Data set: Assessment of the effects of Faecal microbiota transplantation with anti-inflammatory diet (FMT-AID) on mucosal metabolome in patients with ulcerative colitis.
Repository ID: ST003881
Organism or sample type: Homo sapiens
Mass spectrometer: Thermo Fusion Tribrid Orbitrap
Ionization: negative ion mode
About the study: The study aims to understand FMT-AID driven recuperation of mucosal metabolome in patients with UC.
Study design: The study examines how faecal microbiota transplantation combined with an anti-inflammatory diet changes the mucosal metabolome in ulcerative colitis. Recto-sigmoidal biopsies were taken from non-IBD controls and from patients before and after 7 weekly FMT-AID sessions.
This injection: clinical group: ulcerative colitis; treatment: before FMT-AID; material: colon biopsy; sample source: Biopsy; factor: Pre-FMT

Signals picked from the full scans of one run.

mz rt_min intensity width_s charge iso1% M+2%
444.034 1.27 2.1e5 18 - - -
259.016 1.27 2.0e5 21 - - -
404.054 1.27 1.3e5 9 - - -
161.026 1.27 1.2e5 9 - - -
126.998 1.27 1.1e5 9 - - -
307.048 1.27 1.0e5 7 - - -
138.890 1.27 9.8e4 23 - - -
114.024 1.27 8.7e4 7 - - -
194.987 1.27 7.1e4 7 - - -
190.952 1.27 6.3e4 34 - - -
357.040 1.27 5.4e4 7 - - -
137.874 1.27 5.2e4 18 - - -
542.011 1.27 4.9e4 11 - - -
349.055 1.27 3.3e4 7 - - -
290.945 1.27 2.5e4 11 - - -
213.889 1.30 2.5e5 14 - - -
221.835 1.30 1.7e5 42 - - -
215.886 1.30 1.5e5 14 - - -
566.108 1.30 7.9e4 11 - - -
146.983 1.30 7.7e4 11 - - -
321.809 1.30 7.6e4 32 - - -
188.866 1.30 7.3e4 28 - - -
266.959 1.30 5.8e4 30 - - -
296.997 1.30 4.9e4 34 - - -
326.980 1.30 4.8e4 34 - - -
286.844 1.30 4.6e4 21 - - -
448.897 1.30 4.3e4 23 - - -
298.911 1.30 4.1e4 30 - - -
212.806 1.30 3.5e4 16 - - -
543.866 1.30 3.5e4 21 - - -
447.886 1.30 3.3e4 9 - - -
268.871 1.30 2.9e4 12 - - -
342.008 1.30 2.7e4 18 - - -
558.942 1.30 2.5e4 14 - - -
274.888 1.30 2.4e4 19 - - -
295.000 1.33 1.9e5 37 - - -
175.840 1.33 1.5e5 51 - - -
223.832 1.33 1.3e5 32 - - -
445.889 1.33 8.2e4 28 - - -
150.889 1.33 6.5e4 23 - - -
177.837 1.33 4.9e4 50 - - -
257.007 1.33 4.8e4 35 - - -
347.911 1.33 4.0e4 28 - - -
388.959 1.33 3.1e4 16 - - -
310.995 1.33 2.5e4 12 - - -
498.942 1.33 2.5e4 11 - - -
197.802 1.36 2.6e5 30 - - -
156.925 1.36 1.9e5 50 - - -
170.997 1.36 1.6e5 51 - - -
199.798 1.36 1.2e5 30 - - -
153.870 1.36 7.1e4 30 - - -
386.897 1.36 4.6e4 12 - - -
460.964 1.36 3.6e4 34 - - -
190.862 1.36 2.5e4 14 - - -
118.900 1.36 2.0e4 16 - - -
195.806 1.39 2.8e5 19 - - -
211.806 1.39 2.8e5 25 - - -
264.998 1.39 2.1e5 9 - - -
249.055 1.39 1.2e5 16 - - -
541.035 1.39 1.1e5 39 - - -
459.069 1.39 1.1e5 32 - - -
606.088 1.39 8.4e4 18 - - -
383.888 1.39 8.1e4 18 - - -
197.818 1.39 7.1e4 35 - - -
195.822 1.39 6.6e4 11 - - -
385.885 1.39 6.2e4 18 - - -
170.848 1.39 6.1e4 50 - - -
213.803 1.39 5.9e4 23 - - -
210.809 1.39 5.7e4 27 - - -
377.059 1.39 5.4e4 9 - - -
434.072 1.39 4.7e4 26 - - -
208.812 1.39 4.7e4 23 - - -
359.049 1.39 4.7e4 9 - - -
224.843 1.39 4.5e4 39 - - -
206.870 1.39 3.8e4 32 - - -
198.839 1.39 3.6e4 14 - - -
436.941 1.39 3.3e4 12 - - -
199.815 1.39 3.3e4 25 - - -
400.042 1.39 3.2e4 7 - - -
148.959 1.39 3.2e4 23 - - -
348.972 1.39 3.1e4 9 - - -
288.950 1.39 3.1e4 28 - - -
244.131 1.39 3.1e4 18 - - -
384.896 1.39 3.0e4 14 - - -
143.970 1.39 2.2e4 9 - - -
116.951 1.42 1.8e5 37 - - -
173.843 1.42 1.5e5 50 - - -
419.865 1.42 1.1e5 12 - - -
421.862 1.42 1.1e5 12 - - -
316.708 1.42 9.7e4 35 - - -
264.989 1.42 9.7e4 11 - - -
146.962 1.42 9.2e4 32 - - -
266.947 1.42 8.7e4 9 - - -
318.705 1.42 8.0e4 30 - - -
196.843 1.42 6.5e4 14 - - -
245.811 1.42 6.5e4 14 - - -
118.948 1.42 5.7e4 39 - - -
197.032 1.42 5.6e4 12 - - -
268.916 1.42 5.6e4 26 - - -
362.987 1.42 5.4e4 14 - - -
